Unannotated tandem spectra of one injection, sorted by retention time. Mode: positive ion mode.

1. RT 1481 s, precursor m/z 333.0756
  315.0825 / 100
  289.1279 / 30
  286.9951 / 21
  297.0910 / 16
  288.2038 / 14
  273.2740 / 13
  271.2423 / 12
  301.1864 / 8
  315.7906 / 8
  202.2179 / 6

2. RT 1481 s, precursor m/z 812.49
  754.5982 / 100
  794.2787 / 25
  754.0325 / 16
  455.1540 / 8
  638.9150 / 8
  493.2260 / 6
  768.3628 / 5
  780.5684 / 5
  657.4708 / 5
  378.3371 / 5

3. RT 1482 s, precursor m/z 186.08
  167.9921 / 100
  144.0127 / 31
  137.9864 / 18
  140.1498 / 18
  125.9691 / 16
  142.0097 / 7
  115.9700 / 6
  158.1705 / 5
  130.0737 / 5
  94.9429 / 4

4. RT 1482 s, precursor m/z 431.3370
  413.2237 / 100
  387.3860 / 9
  414.3069 / 9
  388.8237 / 8
  357.1421 / 7
  385.2532 / 6
  369.3042 / 5
  422.4652 / 5
  386.3872 / 5
  398.7772 / 4

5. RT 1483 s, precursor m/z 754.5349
  695.3945 / 100
  571.3672 / 18
  736.0649 / 6
  694.7634 / 5
  549.4161 / 4
  593.1707 / 4
  664.5250 / 3
  675.7830 / 3
  710.2518 / 3
  737.0101 / 2

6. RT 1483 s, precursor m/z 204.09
  185.9805 / 100
  125.9583 / 73
  167.9904 / 34
  138.0082 / 14
  162.1252 / 8
  176.1682 / 6
  144.0709 / 5
  189.1142 / 5
  157.9377 / 2
  161.2039 / 2

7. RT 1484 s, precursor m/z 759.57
  741.2527 / 100
  639.6354 / 79
  739.2004 / 55
  371.2985 / 50
  662.2451 / 40
  625.3190 / 39
  695.3142 / 36
  731.6003 / 30
  705.9464 / 26
  713.3206 / 25

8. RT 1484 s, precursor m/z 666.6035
  649.2518 / 100
  648.1681 / 38
  466.4752 / 31
  635.2813 / 26
  352.1796 / 24
  631.4902 / 22
  535.1896 / 22
  357.2539 / 19
  651.4692 / 18
  606.0989 / 16

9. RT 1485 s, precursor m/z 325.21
  269.1886 / 100
  307.0945 / 41
  268.1026 / 21
  279.1244 / 7
  289.2574 / 6
  281.2177 / 5
  282.9778 / 5
  296.9840 / 5
  308.2058 / 4
  265.1336 / 4

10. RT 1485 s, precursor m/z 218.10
  167.9642 / 100
  200.1166 / 81
  186.0690 / 51
  125.9800 / 49
  201.0775 / 38
  190.1773 / 34
  174.9998 / 19
  188.9198 / 15
  137.9832 / 13
  177.1086 / 12

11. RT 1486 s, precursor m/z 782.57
  782.5603 / 100
  764.0463 / 71
  723.4481 / 59
  722.9207 / 58
  439.2268 / 41
  764.5778 / 38
  716.2156 / 37
  515.3634 / 37
  306.0526 / 36
  755.1464 / 36

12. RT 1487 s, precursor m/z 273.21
  241.0534 / 100
  198.9776 / 41
  255.0492 / 18
  259.0202 / 9
  161.0128 / 9
  185.0759 / 7
  217.1054 / 5
  142.9376 / 5
  245.2842 / 5
  228.0950 / 4

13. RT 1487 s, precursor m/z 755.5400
  696.3342 / 100
  695.3507 / 16
  572.5831 / 13
  737.4451 / 5
  565.1578 / 3
  701.6904 / 3
  697.0241 / 2
  550.7325 / 2
  709.7501 / 2
  628.5029 / 2

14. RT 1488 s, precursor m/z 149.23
  121.0677 / 100
  107.0690 / 33
  122.0908 / 33
  108.0588 / 28
  130.9850 / 21
  92.9809 / 20
  105.1064 / 15
  90.9893 / 10
  133.9540 / 7
  132.1264 / 4

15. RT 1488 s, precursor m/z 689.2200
  671.1015 / 100
  449.0024 / 74
  645.3510 / 47
  596.6511 / 43
  510.1037 / 39
  296.9902 / 38
  589.2230 / 37
  437.3610 / 36
  553.0746 / 32
  550.8942 / 30

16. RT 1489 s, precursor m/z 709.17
  700.2751 / 100
  675.1739 / 84
  447.2747 / 69
  663.0426 / 66
  389.4682 / 56
  650.3154 / 51
  680.9260 / 50
  618.7268 / 43
  581.1415 / 42
  531.0004 / 42

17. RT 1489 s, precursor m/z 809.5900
  729.4072 / 100
  485.0754 / 78
  791.4905 / 67
  691.4784 / 50
  396.7489 / 50
  629.2781 / 46
  449.1512 / 45
  761.4218 / 38
  728.7814 / 27
  792.1216 / 26

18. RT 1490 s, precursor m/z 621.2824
  603.0291 / 100
  577.2474 / 31
  604.4197 / 28
  379.2272 / 23
  579.1713 / 18
  612.8097 / 17
  338.9948 / 15
  490.2172 / 15
  386.3580 / 15
  526.7491 / 15

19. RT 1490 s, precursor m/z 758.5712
  546.1015 / 100
  508.1530 / 71
  712.8544 / 51
  714.1335 / 44
  367.2248 / 43
  701.4854 / 40
  739.9366 / 37
  740.8024 / 34
  689.9973 / 31
  585.2835 / 31

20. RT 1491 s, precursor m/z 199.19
  181.0744 / 100
  83.0171 / 18
  171.0425 / 17
  97.0258 / 15
  164.0209 / 14
  110.9109 / 14
  153.0121 / 13
  182.0226 / 13
  80.9123 / 12
  107.9163 / 11

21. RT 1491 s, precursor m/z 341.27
  323.1040 / 100
  324.0401 / 27
  305.0548 / 20
  299.2697 / 19
  281.0539 / 18
  295.1772 / 16
  296.2658 / 14
  285.0895 / 13
  282.3333 / 11
  313.0500 / 10

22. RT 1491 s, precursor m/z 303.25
  285.2109 / 100
  303.2460 / 18
  286.0761 / 12
  258.1733 / 7
  275.1929 / 5
  261.1809 / 5
  245.0907 / 5
  267.2432 / 4
  205.1716 / 4
  229.1618 / 4

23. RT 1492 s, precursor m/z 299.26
  281.0895 / 100
  282.1847 / 13
  253.1085 / 10
  263.1780 / 9
  257.1307 / 8
  271.2131 / 4
  241.0973 / 4
  266.9985 / 3
  254.1425 / 3
  272.2104 / 3

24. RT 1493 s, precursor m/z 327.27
  309.1136 / 100
  267.1991 / 13
  282.1445 / 10
  310.3263 / 10
  299.0818 / 10
  285.0737 / 8
  291.1162 / 8
  281.1999 / 7
  298.0763 / 6
  175.0106 / 6

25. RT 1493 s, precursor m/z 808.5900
  808.5892 / 100
  723.6846 / 38
  793.2967 / 28
  465.1211 / 24
  790.3796 / 24
  763.9174 / 23
  745.3500 / 16
  581.7037 / 12
  751.0854 / 12
  594.1617 / 11

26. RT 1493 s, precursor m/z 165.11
  165.1129 / 100
  148.0043 / 34
  123.9619 / 23
  123.0845 / 10
  137.1444 / 6
  83.0390 / 5
  122.0441 / 5
  147.1339 / 4
  109.0844 / 2
  85.0187 / 2

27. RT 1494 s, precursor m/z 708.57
  648.9397 / 100
  689.9714 / 75
  358.0332 / 63
  691.0778 / 60
  665.1866 / 49
  561.2609 / 47
  654.0823 / 43
  293.9547 / 40
  442.2347 / 39
  572.1462 / 35

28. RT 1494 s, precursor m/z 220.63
  203.1235 / 100
  202.0397 / 92
  204.0030 / 49
  193.0922 / 36
  192.0860 / 33
  179.1076 / 31
  178.0932 / 29
  177.1134 / 21
  161.0636 / 18
  162.0376 / 13

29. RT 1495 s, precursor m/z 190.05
  149.0000 / 100
  148.0870 / 58
  162.1742 / 58
  172.1317 / 50
  134.0718 / 34
  172.9958 / 22
  119.9300 / 21
  154.0000 / 17
  147.0707 / 12
  111.9378 / 11

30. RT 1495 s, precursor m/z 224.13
  206.1125 / 100
  182.9302 / 53
  178.0895 / 43
  164.1971 / 36
  165.0091 / 35
  205.1592 / 34
  196.1797 / 16
  180.1196 / 16
  197.1811 / 8
  179.1534 / 8

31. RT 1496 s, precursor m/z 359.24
  341.0443 / 100
  342.1926 / 31
  313.1773 / 19
  331.0426 / 18
  314.9532 / 18
  314.1360 / 16
  329.0461 / 15
  340.2419 / 14
  231.2591 / 12
  317.2343 / 12

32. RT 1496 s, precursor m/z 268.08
  193.9363 / 100
  250.0597 / 17
  240.1004 / 6
  251.1033 / 5
  209.0612 / 5
  226.0637 / 4
  222.0447 / 4
  188.0099 / 3
  208.2329 / 3
  223.0837 / 3

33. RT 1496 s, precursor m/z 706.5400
  688.2664 / 100
  533.4001 / 91
  688.7665 / 86
  582.9685 / 74
  637.7959 / 63
  534.1624 / 59
  365.3453 / 51
  662.2186 / 51
  678.8541 / 45
  420.9527 / 44

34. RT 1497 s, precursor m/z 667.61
  649.1831 / 100
  631.2400 / 57
  649.7902 / 53
  623.0806 / 37
  596.1376 / 35
  468.9342 / 28
  342.3028 / 27
  605.7160 / 27
  511.4916 / 25
  426.4415 / 24

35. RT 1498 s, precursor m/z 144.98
  103.8756 / 100
  84.9753 / 21
  127.0232 / 19
  88.0141 / 7
  99.0241 / 6
  115.0145 / 4
  73.0842 / 3
  102.9049 / 3
  126.0866 / 2
  70.9587 / 2

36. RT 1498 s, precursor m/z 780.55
  721.2748 / 100
  662.4883 / 19
  762.3619 / 16
  734.5176 / 13
  466.3922 / 13
  752.8937 / 12
  424.2268 / 12
  537.9741 / 11
  737.1351 / 10
  706.3701 / 10

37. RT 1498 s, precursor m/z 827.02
  808.3358 / 100
  809.2170 / 97
  786.7397 / 91
  768.4745 / 48
  475.2326 / 27
  790.5309 / 23
  522.4807 / 19
  684.9843 / 17
  437.0951 / 17
  767.4975 / 17

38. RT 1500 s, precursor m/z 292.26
  219.0773 / 100
  274.0800 / 21
  275.1341 / 9
  250.2068 / 5
  264.2482 / 4
  249.1172 / 4
  248.1494 / 3
  246.2304 / 3
  250.9688 / 3
  247.1150 / 3

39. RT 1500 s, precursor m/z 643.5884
  629.1063 / 100
  625.0843 / 75
  581.9659 / 62
  352.7257 / 57
  523.3393 / 47
  364.0484 / 46
  345.0372 / 43
  626.3135 / 40
  599.1989 / 37
  331.9863 / 36

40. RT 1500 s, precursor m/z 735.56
  717.2053 / 100
  608.1428 / 54
  611.8755 / 39
  718.1261 / 38
  654.9979 / 31
  619.1133 / 31
  400.3033 / 30
  663.6422 / 29
  419.4889 / 29
  576.5107 / 27

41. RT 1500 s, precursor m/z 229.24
  211.0666 / 100
  201.1425 / 44
  187.0868 / 43
  212.1013 / 35
  172.9803 / 28
  186.1374 / 16
  201.9553 / 14
  185.1293 / 12
  183.0635 / 12
  188.1237 / 12

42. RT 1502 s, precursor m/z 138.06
  95.9148 / 100
  109.9132 / 36
  96.9806 / 22
  119.9534 / 22
  121.0166 / 20
  94.9418 / 14
  55.9068 / 9
  106.0597 / 8
  81.8991 / 5
  93.0424 / 5

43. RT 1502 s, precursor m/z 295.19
  277.0954 / 100
  278.1668 / 26
  252.1028 / 22
  259.1777 / 21
  276.1684 / 17
  249.2402 / 14
  235.1122 / 13
  226.9881 / 12
  237.2101 / 11
  224.1080 / 10

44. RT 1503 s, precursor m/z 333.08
  315.1201 / 100
  314.0828 / 24
  288.2526 / 19
  271.0611 / 16
  287.1994 / 13
  273.3149 / 12
  305.0104 / 12
  289.2548 / 11
  272.3219 / 9
  286.1483 / 9

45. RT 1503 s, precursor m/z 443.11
  425.0311 / 100
  255.1259 / 68
  315.1398 / 68
  443.1060 / 63
  237.1802 / 56
  297.1639 / 52
  424.1076 / 46
  399.1881 / 33
  397.0392 / 32
  426.0287 / 30

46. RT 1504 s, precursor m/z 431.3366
  413.3061 / 100
  414.2679 / 16
  371.2943 / 8
  388.2234 / 8
  363.0979 / 6
  372.2852 / 6
  401.3789 / 5
  403.3275 / 5
  311.2238 / 5
  415.1215 / 5

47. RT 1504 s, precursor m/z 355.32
  314.2007 / 100
  313.1818 / 99
  337.1263 / 87
  332.0356 / 40
  337.9892 / 22
  294.9752 / 19
  331.1665 / 17
  311.0942 / 12
  296.2812 / 12
  297.2426 / 10

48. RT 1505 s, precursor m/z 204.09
  186.0040 / 100
  125.9224 / 68
  167.9534 / 48
  138.0043 / 15
  189.1307 / 9
  162.0641 / 8
  143.9884 / 6
  176.1498 / 6
  187.1085 / 4
  158.2031 / 2

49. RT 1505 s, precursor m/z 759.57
  741.9232 / 100
  393.3507 / 99
  741.2246 / 89
  723.1237 / 83
  426.9995 / 79
  611.1510 / 66
  413.4848 / 53
  294.0115 / 53
  547.1331 / 50
  398.0419 / 43

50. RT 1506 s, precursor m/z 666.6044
  649.0124 / 100
  647.9390 / 79
  622.1832 / 60
  622.8824 / 47
  559.7731 / 35
  525.9541 / 32
  562.2878 / 29
  630.7380 / 24
  631.6007 / 21
  649.5429 / 21

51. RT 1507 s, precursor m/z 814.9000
  754.5727 / 100
  695.3680 / 24
  434.0435 / 20
  753.9827 / 18
  756.6110 / 17
  520.3314 / 10
  759.0700 / 10
  792.2006 / 10
  633.0275 / 9
  796.1472 / 9

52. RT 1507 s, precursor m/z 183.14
  164.9702 / 100
  141.0976 / 82
  141.8850 / 72
  166.0478 / 28
  127.0436 / 22
  109.1422 / 20
  155.0516 / 18
  139.0111 / 17
  137.0287 / 16
  104.9196 / 10

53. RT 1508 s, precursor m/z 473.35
  431.2828 / 100
  413.2522 / 99
  455.2588 / 49
  429.0935 / 20
  456.2514 / 14
  430.3244 / 8
  437.2127 / 6
  219.8539 / 6
  422.3475 / 6
  443.3775 / 6

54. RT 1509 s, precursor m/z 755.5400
  696.2916 / 100
  695.2523 / 15
  572.4371 / 13
  366.1176 / 5
  737.2938 / 4
  357.3022 / 4
  571.4481 / 3
  477.3342 / 3
  374.9596 / 3
  552.0529 / 2

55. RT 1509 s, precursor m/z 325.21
  269.2314 / 100
  307.0897 / 41
  268.1060 / 34
  308.1967 / 10
  265.0679 / 7
  279.1645 / 7
  297.0895 / 7
  288.9804 / 7
  282.1379 / 5
  229.0738 / 5

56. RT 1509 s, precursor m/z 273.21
  241.0571 / 100
  255.1105 / 42
  214.0923 / 26
  199.0764 / 22
  231.1186 / 20
  245.2061 / 17
  256.0531 / 14
  228.1131 / 11
  259.0440 / 11
  227.0859 / 10

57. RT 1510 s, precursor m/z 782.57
  706.2609 / 100
  765.3745 / 88
  754.2445 / 79
  453.2099 / 77
  412.3481 / 76
  445.2496 / 75
  613.4836 / 70
  432.1652 / 69
  702.3466 / 60
  664.9268 / 60

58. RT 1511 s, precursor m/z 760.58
  743.4496 / 100
  724.8917 / 93
  742.3495 / 71
  681.5469 / 62
  717.1215 / 57
  724.0406 / 53
  654.0227 / 52
  741.6125 / 45
  706.2133 / 41
  447.8439 / 31

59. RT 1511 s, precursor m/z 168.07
  126.0247 / 100
  168.0715 / 96
  138.0545 / 49
  150.0403 / 36
  126.9795 / 25
  123.9735 / 17
  125.0547 / 10
  98.0707 / 8
  140.1563 / 7
  108.9507 / 7

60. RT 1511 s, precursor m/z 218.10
  218.1016 / 100
  200.0438 / 29
  167.9280 / 29
  185.9856 / 16
  190.1113 / 15
  125.9061 / 13
  200.9599 / 11
  176.0472 / 10
  177.0396 / 9
  162.0804 / 7

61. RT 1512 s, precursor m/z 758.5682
  740.7883 / 100
  740.2250 / 77
  689.9374 / 66
  405.2428 / 64
  570.4980 / 48
  522.4965 / 47
  631.3362 / 43
  722.1348 / 38
  673.9181 / 35
  272.3311 / 35

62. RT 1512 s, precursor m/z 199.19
  180.9901 / 100
  82.9760 / 66
  97.0030 / 30
  157.0553 / 26
  107.9217 / 25
  171.0439 / 24
  122.0010 / 20
  81.9554 / 20
  153.0523 / 19
  164.1710 / 16

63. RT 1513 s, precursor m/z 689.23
  670.7834 / 100
  671.3138 / 99
  568.5365 / 50
  609.0293 / 44
  523.4891 / 38
  425.4800 / 37
  643.1708 / 33
  661.1063 / 33
  492.9239 / 29
  363.4011 / 29

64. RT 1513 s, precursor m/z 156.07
  137.9701 / 100
  72.9610 / 82
  114.0519 / 43
  109.9776 / 35
  128.0890 / 15
  74.0378 / 13
  95.9798 / 12
  126.0031 / 10
  112.0750 / 8
  97.0182 / 7

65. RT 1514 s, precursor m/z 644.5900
  626.2014 / 100
  583.5135 / 39
  600.3834 / 35
  598.6149 / 32
  482.9727 / 29
  523.9396 / 28
  629.4912 / 28
  518.0837 / 27
  597.9057 / 27
  561.2427 / 26

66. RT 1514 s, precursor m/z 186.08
  167.9746 / 100
  125.9502 / 34
  144.0258 / 32
  138.0466 / 11
  130.1645 / 8
  165.8024 / 7
  113.9771 / 5
  141.1871 / 4
  126.9006 / 4
  142.0328 / 3

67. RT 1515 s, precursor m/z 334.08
  316.1524 / 100
  315.2069 / 56
  289.1559 / 28
  306.1824 / 23
  273.9667 / 17
  317.1240 / 13
  275.2338 / 12
  288.0352 / 12
  289.8405 / 11
  292.1374 / 11

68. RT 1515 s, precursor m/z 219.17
  203.1335 / 100
  201.0940 / 25
  176.9877 / 17
  191.1525 / 15
  189.1928 / 9
  201.9685 / 9
  173.0994 / 6
  175.1200 / 6
  176.0697 / 5
  163.0600 / 4

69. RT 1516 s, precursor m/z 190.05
  149.0702 / 100
  148.1078 / 58
  162.1611 / 56
  173.1042 / 55
  160.0512 / 44
  172.2188 / 43
  161.0897 / 30
  121.0778 / 28
  147.1249 / 27
  120.0864 / 26

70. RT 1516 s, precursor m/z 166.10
  124.8613 / 100
  123.9561 / 78
  148.0920 / 32
  148.8921 / 26
  138.0531 / 15
  120.1591 / 11
  83.9264 / 6
  95.8830 / 4
  98.9458 / 4
  107.0582 / 3

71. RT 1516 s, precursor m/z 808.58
  762.1193 / 100
  741.3663 / 99
  306.0030 / 91
  255.0794 / 79
  764.3049 / 73
  713.0160 / 64
  556.8024 / 60
  438.4241 / 54
  746.4897 / 53
  789.9328 / 49

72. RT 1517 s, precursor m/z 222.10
  203.9928 / 100
  203.1951 / 33
  179.9980 / 26
  163.1211 / 22
  148.0113 / 19
  176.0286 / 18
  205.1825 / 16
  163.9507 / 14
  194.1360 / 11
  178.2017 / 10

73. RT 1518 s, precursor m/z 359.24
  341.1012 / 100
  342.0884 / 24
  314.2725 / 23
  315.1545 / 20
  340.0925 / 19
  313.1159 / 16
  332.3717 / 16
  318.2094 / 13
  235.1818 / 13
  323.2316 / 13

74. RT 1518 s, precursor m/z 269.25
  237.1506 / 100
  251.1098 / 46
  219.1983 / 31
  195.0199 / 12
  252.1520 / 10
  227.0233 / 10
  241.1079 / 7
  225.0603 / 6
  213.1821 / 6
  157.0423 / 5

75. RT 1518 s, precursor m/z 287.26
  269.0771 / 100
  270.0570 / 33
  259.1716 / 26
  245.2083 / 23
  242.2715 / 18
  228.0407 / 17
  243.0420 / 14
  231.0944 / 12
  227.1256 / 11
  127.9449 / 11

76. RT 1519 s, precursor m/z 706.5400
  616.1370 / 100
  688.1014 / 93
  679.1263 / 92
  684.5485 / 88
  560.3362 / 80
  692.0195 / 78
  686.9817 / 74
  644.8072 / 72
  688.8605 / 71
  646.2585 / 70

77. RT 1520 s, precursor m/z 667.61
  375.0207 / 100
  475.1575 / 75
  621.2703 / 65
  650.4193 / 59
  623.0368 / 50
  577.2992 / 44
  373.0670 / 40
  603.7180 / 40
  480.7891 / 39
  649.0234 / 39

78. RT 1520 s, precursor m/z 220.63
  202.0307 / 100
  203.0444 / 84
  204.1428 / 68
  179.0478 / 35
  192.0916 / 34
  178.0155 / 34
  177.0971 / 23
  161.0003 / 21
  164.0364 / 20
  205.1416 / 17

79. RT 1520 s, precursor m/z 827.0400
  453.1417 / 100
  808.6872 / 98
  380.2522 / 80
  309.2611 / 80
  491.1002 / 68
  782.3950 / 61
  361.0749 / 59
  477.2443 / 58
  514.2357 / 43
  421.2865 / 39

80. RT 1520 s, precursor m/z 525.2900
  507.1696 / 100
  481.5188 / 35
  484.2070 / 25
  329.2942 / 23
  497.7988 / 22
  508.3455 / 22
  302.2459 / 15
  465.2141 / 15
  407.0334 / 13
  307.2829 / 12

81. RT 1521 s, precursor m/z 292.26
  219.1875 / 100
  274.2054 / 20
  275.1960 / 8
  264.2423 / 6
  166.1737 / 6
  246.1833 / 5
  248.2240 / 5
  233.1114 / 4
  250.2207 / 4
  232.1323 / 4

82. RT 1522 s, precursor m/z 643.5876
  626.5146 / 100
  625.4798 / 60
  599.2743 / 40
  600.5605 / 37
  597.0466 / 30
  335.1383 / 27
  455.3316 / 26
  319.3357 / 24
  399.4166 / 17
  560.7673 / 16

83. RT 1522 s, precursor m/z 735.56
  716.9933 / 100
  401.1791 / 100
  296.1522 / 80
  689.0101 / 74
  659.6795 / 66
  286.3021 / 65
  648.5249 / 65
  480.9109 / 64
  499.3880 / 62
  669.2918 / 56

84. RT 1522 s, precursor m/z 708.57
  690.2227 / 100
  691.2109 / 82
  664.3990 / 72
  665.5810 / 42
  673.1556 / 41
  627.8051 / 40
  639.7300 / 37
  419.9202 / 35
  393.1633 / 32
  592.0931 / 31

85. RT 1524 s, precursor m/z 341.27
  323.1561 / 100
  324.0309 / 37
  281.1976 / 30
  326.1234 / 30
  299.2698 / 16
  298.0620 / 16
  296.1862 / 16
  286.7442 / 15
  279.1704 / 12
  312.6758 / 11

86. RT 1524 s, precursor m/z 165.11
  148.0738 / 100
  124.0106 / 89
  122.9870 / 27
  83.0219 / 14
  137.0649 / 13
  107.0094 / 9
  119.0562 / 8
  138.0444 / 6
  144.9927 / 5
  122.0023 / 3

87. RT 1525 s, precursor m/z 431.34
  413.2350 / 100
  414.2909 / 11
  431.3373 / 11
  385.0127 / 9
  387.2713 / 7
  373.2688 / 7
  403.1125 / 5
  357.2646 / 4
  388.3588 / 4
  386.2758 / 4

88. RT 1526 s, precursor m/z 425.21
  365.1563 / 100
  407.1338 / 57
  381.0468 / 28
  379.0937 / 25
  297.1690 / 16
  406.2528 / 16
  389.0651 / 15
  397.1761 / 15
  364.3207 / 12
  366.3957 / 9

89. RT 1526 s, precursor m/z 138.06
  95.9876 / 100
  109.8653 / 40
  119.9995 / 29
  120.9472 / 18
  69.0216 / 17
  82.0452 / 7
  111.0043 / 7
  109.0176 / 5
  107.8831 / 3
  69.9678 / 3

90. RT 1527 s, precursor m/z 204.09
  185.9993 / 100
  125.9338 / 68
  167.9787 / 38
  137.9542 / 12
  161.9968 / 10
  176.0217 / 9
  189.0758 / 7
  163.1118 / 7
  136.0034 / 5
  187.1715 / 5

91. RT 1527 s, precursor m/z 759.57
  701.5529 / 100
  742.2971 / 84
  613.3253 / 73
  459.3354 / 72
  451.9057 / 46
  715.4955 / 39
  718.5306 / 38
  529.8875 / 37
  661.2892 / 34
  469.5442 / 34

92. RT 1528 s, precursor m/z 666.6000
  649.3655 / 100
  623.0402 / 75
  607.1901 / 69
  648.5074 / 58
  321.1530 / 45
  622.1113 / 41
  500.8824 / 37
  642.6456 / 35
  602.4807 / 33
  584.1360 / 29

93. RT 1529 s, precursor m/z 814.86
  754.1384 / 100
  754.6549 / 63
  756.5403 / 51
  770.2115 / 43
  796.2409 / 31
  448.0720 / 29
  708.1822 / 19
  733.4282 / 18
  755.5521 / 17
  795.6962 / 17

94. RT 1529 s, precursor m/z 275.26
  257.0519 / 100
  107.0306 / 47
  258.0525 / 33
  247.1798 / 32
  233.0410 / 27
  89.0484 / 25
  216.9635 / 25
  229.0935 / 23
  230.9822 / 23
  216.0073 / 20

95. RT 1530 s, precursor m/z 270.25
  238.1419 / 100
  252.0172 / 57
  220.2303 / 42
  227.9106 / 21
  224.1241 / 12
  196.0147 / 11
  210.0330 / 10
  226.0838 / 10
  213.9909 / 9
  242.9019 / 8

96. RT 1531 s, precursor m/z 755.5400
  696.5198 / 100
  695.3743 / 27
  572.4542 / 22
  571.5018 / 20
  695.9409 / 18
  737.2805 / 13
  627.4510 / 9
  522.1423 / 5
  684.2659 / 4
  725.0564 / 4

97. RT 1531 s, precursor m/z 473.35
  413.2869 / 100
  431.1820 / 100
  455.0863 / 55
  456.2767 / 14
  415.0042 / 12
  429.1044 / 10
  430.2633 / 9
  446.2128 / 6
  332.3776 / 5
  428.3552 / 5

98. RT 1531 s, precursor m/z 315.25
  241.0855 / 100
  297.0003 / 83
  272.9309 / 30
  269.1073 / 19
  184.9632 / 15
  287.2740 / 12
  256.2959 / 11
  250.9560 / 11
  272.3013 / 10
  175.9785 / 10

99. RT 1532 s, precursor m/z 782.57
  469.6757 / 100
  740.5237 / 72
  590.3893 / 64
  764.3597 / 54
  438.1611 / 49
  651.9957 / 47
  750.0161 / 44
  654.4736 / 37
  474.2014 / 34
  735.5742 / 34

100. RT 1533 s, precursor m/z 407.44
  389.1683 / 100
  371.1518 / 48
  390.0869 / 39
  363.2244 / 37
  347.2384 / 34
  379.0957 / 33
  348.2849 / 21
  322.0306 / 20
  364.2476 / 20
  361.1676 / 17

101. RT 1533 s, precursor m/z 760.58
  742.3412 / 100
  717.3967 / 42
  724.4371 / 42
  283.1792 / 37
  428.1878 / 32
  594.6870 / 26
  673.3268 / 24
  545.2590 / 23
  542.0587 / 20
  701.3886 / 19

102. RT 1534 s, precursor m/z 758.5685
  740.2795 / 100
  741.0020 / 96
  374.9418 / 82
  264.0573 / 79
  601.5475 / 61
  679.1662 / 51
  715.1314 / 50
  401.1183 / 48
  571.8289 / 45
  690.3337 / 40

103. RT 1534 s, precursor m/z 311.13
  142.8226 / 100
  293.1802 / 29
  275.1920 / 8
  283.1956 / 6
  294.2035 / 6
  252.0559 / 5
  264.9906 / 5
  253.2141 / 4
  268.1906 / 4
  251.0084 / 3

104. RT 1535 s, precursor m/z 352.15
  334.0836 / 100
  324.2803 / 40
  293.0387 / 25
  335.1723 / 24
  311.2740 / 21
  291.9199 / 21
  224.2455 / 16
  321.1179 / 14
  320.2127 / 12
  235.0401 / 10

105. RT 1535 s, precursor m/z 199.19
  111.0936 / 100
  181.0823 / 93
  156.9473 / 45
  140.0019 / 43
  82.8841 / 35
  139.0736 / 34
  98.0032 / 33
  171.0839 / 30
  97.0380 / 20
  182.0048 / 18

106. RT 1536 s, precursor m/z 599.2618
  311.1323 / 100
  431.0830 / 15
  581.1885 / 13
  312.0994 / 6
  569.2957 / 5
  582.2252 / 5
  590.9619 / 3
  525.1552 / 3
  312.6622 / 3
  552.3585 / 3

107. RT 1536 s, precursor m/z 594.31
  576.9456 / 100
  576.0211 / 56
  566.1265 / 43
  535.3061 / 39
  575.1679 / 27
  550.4109 / 25
  570.9476 / 23
  538.2092 / 23
  470.2055 / 21
  353.2508 / 17

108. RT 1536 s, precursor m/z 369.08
  311.1548 / 100
  351.0875 / 26
  350.1766 / 20
  324.3756 / 8
  351.8769 / 6
  342.0182 / 6
  326.2258 / 6
  305.0285 / 5
  323.1538 / 5
  325.1063 / 4

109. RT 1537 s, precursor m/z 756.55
  697.4819 / 100
  738.2441 / 73
  532.5209 / 42
  592.4022 / 40
  632.3610 / 34
  666.3221 / 29
  710.3981 / 29
  739.1727 / 25
  718.5765 / 24
  418.9189 / 20

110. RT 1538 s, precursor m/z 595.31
  577.1113 / 100
  560.0566 / 65
  467.2791 / 54
  449.1909 / 46
  559.3619 / 45
  227.2662 / 44
  526.8464 / 38
  376.3066 / 33
  308.3669 / 33
  359.1032 / 30

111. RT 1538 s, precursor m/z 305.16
  287.1288 / 100
  288.1099 / 24
  259.0927 / 20
  246.1387 / 16
  277.1530 / 13
  216.9652 / 12
  262.1809 / 12
  261.1380 / 11
  276.1426 / 10
  260.2475 / 10

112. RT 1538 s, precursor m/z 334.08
  316.1737 / 100
  315.1367 / 58
  289.1989 / 37
  317.1544 / 33
  292.2865 / 33
  290.3031 / 24
  306.1713 / 23
  274.1752 / 17
  188.0499 / 15
  291.1335 / 14

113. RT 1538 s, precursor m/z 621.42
  603.1169 / 100
  578.1168 / 47
  275.8226 / 35
  553.1500 / 29
  577.3658 / 21
  580.4504 / 21
  605.3874 / 20
  604.2319 / 17
  495.0705 / 17
  326.3128 / 14

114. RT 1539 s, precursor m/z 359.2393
  341.0893 / 100
  342.2377 / 43
  331.2362 / 33
  340.1689 / 25
  315.2581 / 21
  312.9837 / 18
  314.0966 / 17
  323.0616 / 17
  288.1804 / 15
  286.2268 / 12

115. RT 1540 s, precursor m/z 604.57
  586.2757 / 100
  537.1687 / 46
  587.0521 / 38
  228.2773 / 28
  557.9857 / 26
  519.8580 / 23
  563.1889 / 22
  561.2632 / 21
  450.4116 / 19
  545.3920 / 19

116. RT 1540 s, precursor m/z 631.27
  343.1738 / 100
  613.2137 / 70
  614.2493 / 37
  587.3630 / 21
  310.8975 / 17
  563.1614 / 15
  353.1545 / 15
  600.3040 / 15
  344.0665 / 13
  571.9703 / 12

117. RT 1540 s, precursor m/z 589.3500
  571.1309 / 100
  561.1553 / 49
  572.1167 / 48
  507.0757 / 44
  544.3651 / 40
  475.0062 / 39
  543.3895 / 37
  529.3452 / 32
  427.1568 / 32
  391.3172 / 28

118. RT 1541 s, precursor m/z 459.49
  441.0247 / 100
  442.1911 / 48
  414.9318 / 28
  416.1729 / 28
  431.2363 / 21
  343.0697 / 15
  423.2014 / 15
  274.1125 / 15
  428.3227 / 13
  360.9774 / 12

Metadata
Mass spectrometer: 7T LTQ FT Ultra, Thermo Fisher Scientific
Run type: pooled QC
Method: reverse phase LC, positive ESI, FT-ICR
Title: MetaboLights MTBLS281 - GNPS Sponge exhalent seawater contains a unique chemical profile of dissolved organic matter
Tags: Coral reef sea water
